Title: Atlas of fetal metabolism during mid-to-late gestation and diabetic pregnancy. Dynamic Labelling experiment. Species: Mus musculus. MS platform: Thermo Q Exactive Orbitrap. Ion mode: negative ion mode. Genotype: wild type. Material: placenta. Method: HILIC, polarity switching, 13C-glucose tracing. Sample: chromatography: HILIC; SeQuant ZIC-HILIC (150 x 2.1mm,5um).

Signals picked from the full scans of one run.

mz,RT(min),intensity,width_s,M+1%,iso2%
385.171,12.36,6.1e4,16,-,-
279.068,12.36,5.6e4,23,-,-
455.013,12.36,4.5e4,23,-,-
407.152,12.36,4.3e4,13,-,-
489.155,12.36,4.1e4,16,-,-
407.047,12.36,3.7e4,19,-,-
355.054,12.36,3.6e4,19,-,-
388.891,12.36,3.5e4,115,-,-
497.143,12.36,3.3e4,13,-,-
258.081,12.36,2.6e4,16,-,-
251.093,12.36,2.4e4,16,-,-
136.935,12.36,2.2e4,179,-,-
347.068,12.36,2.2e4,13,-,-
132.922,12.36,2.1e4,295,-,-
233.059,12.36,2.0e4,16,-,-
145.060,12.36,1.8e4,201,-,-
588.955,12.36,1.5e4,13,-,-
417.028,12.36,1.2e4,13,-,-
284.023,12.36,1.2e4,125,-,-
414.887,12.36,1.1e4,16,-,-
125.096,12.36,1.1e4,83,-,-
91.030,12.36,9.9e3,36,-,-
554.972,12.36,9.8e3,13,-,-
209.008,12.41,5.3e4,16,-,-
407.014,12.41,2.1e4,23,-,-
199.953,12.41,1.7e4,232,-,-
385.032,12.41,1.5e4,16,-,-
158.081,12.41,1.0e4,19,-,-
163.060,12.41,9.4e3,186,-,-
196.902,12.47,5.6e4,105,-,-
134.893,12.47,2.8e4,36,-,-
201.076,12.47,1.5e4,233,-,-
391.032,12.47,1.5e4,33,-,-
264.160,12.47,1.2e4,176,-,-
117.054,12.47,1.0e4,50,-,-
200.950,12.47,1.0e4,147,-,-
192.910,12.52,7.8e4,70,-,-
114.933,12.52,5.0e4,102,-,-
538.136,12.52,4.7e4,13,-,-
335.901,12.52,3.8e4,128,-,-
274.880,12.52,3.1e4,77,-,-
176.894,12.52,2.9e4,60,-,-
118.925,12.52,2.7e4,74,-,-
560.118,12.52,2.6e4,13,-,-
411.088,12.52,2.2e4,88,-,-
125.899,12.52,1.3e4,77,-,-
86.023,12.52,1.3e4,130,-,-
229.071,12.52,1.1e4,64,-,-
297.243,12.52,8.8e3,39,-,-
110.023,12.57,1.6e5,13,-,-
336.897,12.57,1.2e5,132,26,-
386.007,12.57,1.0e5,13,-,-
216.050,12.57,8.2e4,16,-,-
273.882,12.57,6.0e4,63,-,-
358.017,12.57,5.9e4,16,-,-
350.859,12.57,4.4e4,74,29,-
379.999,12.57,4.3e4,13,-,-
484.878,12.57,2.9e4,95,-,-
215.055,12.57,1.7e4,56,-,-
187.060,12.57,1.7e4,300,-,-
492.864,12.57,1.7e4,33,-,-
366.032,12.57,1.6e4,20,-,-
440.871,12.57,1.4e4,140,-,-
177.902,12.57,1.4e4,90,-,-
88.987,12.57,1.4e4,110,-,-
127.947,12.57,1.2e4,158,-,-
131.070,12.57,1.1e4,206,-,-
313.003,12.57,9.1e3,50,-,-
208.933,12.63,1.6e5,43,-,-
210.930,12.63,6.7e4,46,-,-
99.924,12.63,3.0e4,153,-,-
209.933,12.63,2.0e4,56,-,-
156.065,12.63,2.0e4,306,-,-
383.212,12.63,1.7e4,16,-,-
270.888,12.63,1.3e4,26,-,-
129.037,12.63,8.4e3,30,-,-
209.101,12.68,1.6e5,16,-,-
117.927,12.68,1.1e5,74,-,-
192.074,12.68,6.3e4,16,-,-
249.094,12.68,4.9e4,20,-,-
170.092,12.68,3.9e4,16,-,-
315.065,12.68,3.7e4,16,-,-
307.078,12.68,2.3e4,17,-,-
398.207,12.68,1.7e4,13,-,-
287.911,12.68,1.5e4,36,-,-
246.056,12.68,1.4e4,39,-,-
221.935,12.68,1.1e4,113,-,-
194.914,12.68,1.0e4,20,-,-
164.070,12.68,8.3e3,34,-,-
234.921,12.74,5.5e4,172,-,-
288.908,12.74,4.1e4,50,-,-
166.060,12.74,1.7e4,34,-,-
470.007,12.74,1.5e4,99,-,-
268.901,12.74,1.5e4,43,-,-
225.075,12.74,1.4e4,27,-,-
178.902,12.74,9.7e3,116,-,-
260.892,12.74,9.3e3,47,-,-
286.911,12.79,9.3e4,46,-,-
233.923,12.79,8.4e4,175,-,-
258.903,12.79,2.2e4,127,-,-
221.117,12.79,7.6e3,20,-,-
256.895,12.85,1.6e4,112,-,-
218.910,12.85,1.4e4,126,-,-
236.909,12.85,1.3e4,113,-,-
214.938,12.85,1.1e4,110,-,-
260.917,12.90,2.2e4,225,-,-
94.982,12.90,1.8e4,86,-,-
299.912,12.90,1.7e4,212,-,-
436.856,12.90,1.3e4,99,-,-
98.951,12.90,1.1e4,117,-,-
364.888,12.90,1.1e4,29,-,-
416.832,12.90,1.0e4,82,-,-
112.936,12.96,2.3e4,14,-,-
219.939,12.96,2.1e4,242,-,-
167.943,12.96,1.0e4,114,-,-
216.964,12.96,8.4e3,27,-,-
250.906,12.96,8.2e3,30,-,-
108.044,12.96,8.0e3,34,-,-
254.906,13.02,2.1e4,116,-,-
377.141,13.02,1.6e4,119,-,-
338.894,13.02,1.3e4,111,-,-
136.990,13.07,2.1e4,184,-,-
412.861,13.07,1.6e4,113,-,-
325.183,13.07,1.5e4,182,-,-
269.102,13.07,1.0e4,65,-,-
358.879,13.13,6.0e4,123,-,-
166.060,13.13,1.5e4,34,-,-
352.856,13.13,1.1e4,85,-,-
195.938,13.13,1.1e4,103,-,-
144.065,13.13,9.8e3,69,-,-
125.059,13.13,9.7e3,44,-,-
588.851,13.13,9.7e3,37,-,-
277.184,13.19,2.6e4,268,-,-
408.889,13.19,1.5e4,85,-,-
172.964,13.19,1.4e4,54,-,-
154.952,13.19,1.1e4,54,-,-
253.905,13.19,1.0e4,17,-,-
297.243,13.19,8.6e3,94,-,-
139.006,13.24,1.8e5,212,-,-
319.898,13.24,2.2e4,137,-,-
291.199,13.24,2.2e4,119,-,-
294.887,13.24,1.9e4,115,-,-
467.139,13.24,1.7e4,118,-,-
311.901,13.24,1.4e4,119,-,-
300.902,13.24,1.3e4,123,-,-
379.049,13.24,1.0e4,21,-,-
379.865,13.24,1.0e4,55,-,-
152.001,13.24,9.6e3,76,-,-
242.175,13.24,9.5e3,34,-,-
387.997,13.24,8.9e3,82,-,-
120.044,13.24,8.6e3,90,-,-
406.901,13.30,2.0e5,136,22,-
254.981,13.30,3.0e4,14,-,-
296.875,13.30,2.8e4,133,-,-
355.097,13.30,1.7e4,145,-,-
210.913,13.30,1.2e4,93,-,-
438.845,13.30,1.1e4,79,-,-
518.818,13.30,1.0e4,24,-,-
300.910,13.30,9.8e3,24,-,-
192.102,13.30,8.7e3,38,-,-
153.091,13.30,8.4e3,54,-,-
174.953,13.36,1.5e5,186,-,-
292.891,13.36,1.4e5,128,-,-
280.902,13.36,1.0e5,239,-,-
236.920,13.36,2.1e4,133,-,-
311.168,13.36,1.9e4,268,-,-
189.076,13.36,1.8e4,199,-,-
510.874,13.36,1.6e4,128,-,-
250.036,13.36,1.4e4,123,-,-
238.900,13.36,1.4e4,110,-,-
491.989,13.36,1.3e4,99,-,-
432.897,13.36,1.2e4,129,-,-
347.986,13.36,1.2e4,107,-,-
461.158,13.36,1.1e4,146,-,-
154.953,13.36,1.1e4,48,-,-
185.044,13.36,1.1e4,79,-,-
419.857,13.36,9.9e3,103,-,-
492.864,13.36,9.1e3,28,-,-
141.001,13.36,8.1e3,62,-,-
155.946,13.41,1.5e5,182,18,-
194.939,13.41,9.5e4,130,-,-
310.901,13.41,6.0e4,139,-,-
215.046,13.41,5.6e4,232,-,-
265.147,13.41,4.2e4,226,-,-
310.913,13.41,3.1e4,152,-,-
307.994,13.41,1.9e4,123,-,-
168.057,13.41,1.3e4,146,-,-
305.215,13.41,1.2e4,117,-,-
282.899,13.41,1.1e4,110,-,-
507.961,13.41,9.7e3,96,-,-
418.846,13.41,9.7e3,100,-,-
132.055,13.41,9.1e3,21,-,-
260.128,13.41,7.9e3,45,-,-
135.080,13.41,7.8e3,45,-,-
206.046,13.47,1.1e5,242,-,-
380.861,13.47,3.9e4,123,-,-
293.890,13.47,3.0e4,106,-,-
458.837,13.47,1.7e4,116,-,-
357.883,13.47,1.6e4,113,-,-
359.879,13.47,1.5e4,103,-,-
498.830,13.47,1.4e4,110,-,-
222.926,13.47,1.2e4,117,-,-
297.152,13.47,1.0e4,140,-,-
194.081,13.47,8.8e3,79,-,-
156.954,13.53,5.8e4,137,-,-
408.900,13.53,2.2e4,132,-,-
312.902,13.53,1.3e4,146,-,-
166.046,13.53,1.2e4,81,-,-
198.965,13.53,7.7e3,31,-,-
279.906,13.59,2.7e4,232,-,-
166.060,13.59,1.7e4,56,-,-
396.835,13.59,1.5e4,96,-,-
252.944,13.59,1.3e4,113,-,-
99.007,13.59,8.3e3,89,-,-
232.936,13.64,5.8e4,152,-,-
315.884,13.64,2.7e4,127,-,-
216.921,13.64,1.5e4,120,-,-
370.851,13.64,1.4e4,113,-,-
430.872,13.64,1.1e4,106,-,-
298.913,13.70,9.2e4,239,-,-
374.852,13.70,1.3e4,110,-,-
172.964,13.70,1.3e4,49,-,-
184.937,13.70,1.1e4,103,-,-
547.954,13.70,9.9e3,107,-,-
235.952,13.70,9.9e3,25,-,-
155.958,13.70,8.0e3,56,-,-
162.959,13.76,2.0e5,82,-,-
330.920,13.76,2.9e4,126,-,-
172.928,13.76,2.0e4,120,-,-
177.091,13.76,1.0e4,113,-,-
250.947,13.82,1.8e5,152,-,-
220.935,13.82,8.2e4,246,-,-
392.862,13.82,7.2e4,120,-,-
234.932,13.82,3.0e4,133,-,-
330.859,13.82,1.8e4,113,-,-
316.881,13.82,1.8e4,113,-,-
327.984,13.82,1.7e4,130,-,-
256.914,13.82,1.5e4,127,-,-
496.836,13.82,1.4e4,116,-,-
354.903,13.82,1.3e4,110,-,-
172.969,13.88,7.5e4,199,-,-
238.891,13.88,3.2e4,14,-,-
420.854,13.88,3.0e4,124,-,-
398.872,13.88,2.5e4,120,-,-
251.946,13.88,2.1e4,133,-,-
220.886,13.88,1.8e4,130,-,-
415.844,13.88,1.4e4,110,-,-
408.836,13.88,1.2e4,89,-,-
214.925,13.88,1.1e4,123,-,-
268.901,13.88,1.1e4,31,-,-
383.982,13.88,9.0e3,86,-,-
141.054,13.88,8.3e3,77,-,-
329.923,13.93,4.3e4,149,-,-
134.893,13.93,1.6e4,42,-,-
452.800,13.93,1.4e4,103,-,-
166.046,13.93,1.2e4,42,-,-
525.972,13.93,9.4e3,24,-,-
394.859,13.99,1.1e4,77,-,-
173.081,13.99,9.9e3,76,-,-
297.046,13.99,8.6e3,28,-,-
332.895,14.05,2.9e4,120,-,-
313.930,14.05,2.5e4,45,-,-
430.817,14.05,1.7e4,110,-,-
270.893,14.05,1.1e4,73,-,-
246.056,14.05,1.1e4,35,-,-
492.792,14.05,8.6e3,49,-,-
91.030,14.05,7.6e3,32,-,-
108.020,14.05,7.6e3,49,-,-
314.885,14.11,1.7e5,126,-,-
414.844,14.11,6.5e4,117,-,-
94.976,14.11,1.9e4,95,-,-
240.889,14.11,1.4e4,137,-,-
290.028,14.17,3.8e4,153,-,-
209.933,14.17,1.0e4,39,-,-
114.950,14.17,9.8e3,137,-,-
136.948,14.17,8.2e3,45,-,-
393.955,14.23,2.2e4,117,-,-
393.861,14.23,1.9e4,116,-,-
337.866,14.23,1.6e4,127,-,-
417.179,14.23,1.0e4,45,-,-
328.168,14.23,9.9e3,31,-,-
436.826,14.28,5.0e4,120,-,-
476.818,14.28,2.6e4,107,-,-
260.879,14.28,1.4e4,123,-,-
154.958,14.35,1.4e5,169,-,-
354.877,14.35,6.1e4,117,-,-
352.841,14.35,1.4e4,107,-,-
536.783,14.35,1.1e4,70,-,-
254.918,14.40,1.3e5,136,-,-
320.895,14.40,8.2e4,137,19,-
178.933,14.40,4.0e4,153,-,-
392.834,14.40,1.9e4,70,-,-
274.924,14.40,1.5e4,117,-,-
454.836,14.40,1.4e4,110,-,-
182.930,14.40,1.3e4,153,-,-
125.899,14.40,9.7e3,56,-,-
192.102,14.40,9.0e3,38,-,-
160.968,14.40,8.9e3,127,-,-
336.867,14.46,8.1e4,120,-,-
360.887,14.46,4.0e4,130,-,-
520.809,14.46,1.8e4,66,-,-
326.850,14.46,1.6e4,93,-,-
166.060,14.46,1.4e4,14,-,-
255.039,14.46,1.1e4,53,-,-
280.881,14.46,1.1e4,77,-,-
259.932,14.46,8.6e3,48,-,-
103.002,14.46,8.0e3,56,-,-
164.070,14.46,7.8e3,17,-,-
180.925,14.46,7.6e3,31,-,-
194.951,14.52,5.5e4,133,-,-
255.918,14.52,1.6e4,100,-,-
385.860,14.52,1.3e4,45,-,-
262.919,14.52,1.3e4,87,-,-
322.884,14.52,1.1e4,114,-,-
290.887,14.52,1.1e4,14,-,-
246.897,14.52,9.6e3,30,-,-
330.999,14.52,8.5e3,90,-,-
204.912,14.57,1.8e5,156,-,-
244.905,14.57,1.8e5,78,-,-
312.010,14.57,1.1e5,143,-,-
376.859,14.57,8.1e4,76,16,-
224.915,14.57,6.2e4,166,-,-
294.910,14.57,5.1e4,69,-,-
260.928,14.57,3.4e4,143,-,-
276.900,14.57,2.9e4,79,-,-
176.940,14.57,2.9e4,120,-,-
321.010,14.57,2.9e4,130,-,-
272.018,14.57,2.7e4,150,-,-
198.935,14.57,2.4e4,68,-,-
460.846,14.57,2.3e4,97,-,-
426.858,14.57,2.1e4,27,-,-
416.852,14.57,1.9e4,21,-,-
498.798,14.57,1.7e4,45,-,-
542.791,14.57,1.5e4,41,-,-
433.948,14.57,1.4e4,73,-,-
206.910,14.57,1.4e4,100,-,-
442.831,14.57,1.4e4,48,-,-
437.825,14.57,1.3e4,114,-,-
499.919,14.57,1.2e4,30,-,-
526.817,14.57,1.2e4,28,-,-
377.982,14.63,9.6e4,64,-,-
282.910,14.63,2.5e4,41,-,-
253.905,14.63,2.1e4,67,-,-
342.871,14.63,2.0e4,50,-,-
348.881,14.63,1.6e4,24,-,-
361.003,14.63,1.6e4,53,-,-
286.890,14.63,1.5e4,51,-,-
236.124,14.63,1.4e4,218,-,-
604.763,14.63,1.3e4,20,-,-
312.875,14.63,1.2e4,50,-,-
548.794,14.63,1.2e4,17,-,-
362.877,14.63,1.2e4,44,-,-
352.002,14.63,1.1e4,24,-,-
539.912,14.63,1.0e4,20,-,-
605.883,14.63,9.9e3,40,-,-
384.857,14.63,9.3e3,24,-,-
310.877,14.69,1.7e5,57,-,-
417.974,14.69,7.5e4,57,-,-
304.900,14.69,4.4e4,50,-,-
264.908,14.69,3.8e4,64,-,-
482.823,14.69,3.5e4,50,-,-
382.864,14.69,3.4e4,46,-,-
234.944,14.69,3.4e4,60,-,-
316.892,14.69,3.2e4,53,-,-
343.869,14.69,2.8e4,27,-,-
355.878,14.69,2.4e4,27,-,-
396.850,14.69,2.3e4,40,-,-
238.928,14.69,1.7e4,53,-,-
426.974,14.69,1.5e4,53,-,-
220.917,14.69,1.4e4,71,-,-
466.966,14.69,1.2e4,40,-,-
464.812,14.69,1.1e4,17,-,-
477.817,14.69,9.5e3,21,-,-
125.059,14.69,8.4e3,69,-,-
483.945,14.74,5.7e4,50,-,-
450.828,14.74,2.6e4,43,-,-
363.865,14.74,2.4e4,33,-,-
449.833,14.74,2.0e4,33,-,-
209.090,14.74,2.0e4,176,-,-
469.829,14.74,1.6e4,26,-,-
322.892,14.74,1.6e4,37,-,-
323.873,14.74,1.4e4,17,-,-
570.776,14.74,1.3e4,40,-,-
246.903,14.74,1.3e4,71,-,-
429.836,14.74,1.2e4,17,-,-
443.831,14.74,1.1e4,23,-,-
398.839,14.74,1.0e4,27,-,-
370.871,14.80,4.5e4,46,-,-
448.836,14.80,2.6e4,43,-,-
120.995,14.80,2.4e4,57,-,-
493.810,14.80,1.5e4,36,-,-
166.060,14.80,1.5e4,43,-,-
460.824,14.80,1.4e4,30,-,-
366.843,14.80,1.1e4,47,-,-
540.818,14.85,5.9e4,43,-,-
556.793,14.85,3.3e4,43,-,-
534.812,14.85,2.5e4,46,-,-
513.805,14.85,1.7e4,30,-,-
485.822,14.85,1.6e4,33,-,-
458.826,14.85,1.4e4,39,-,-
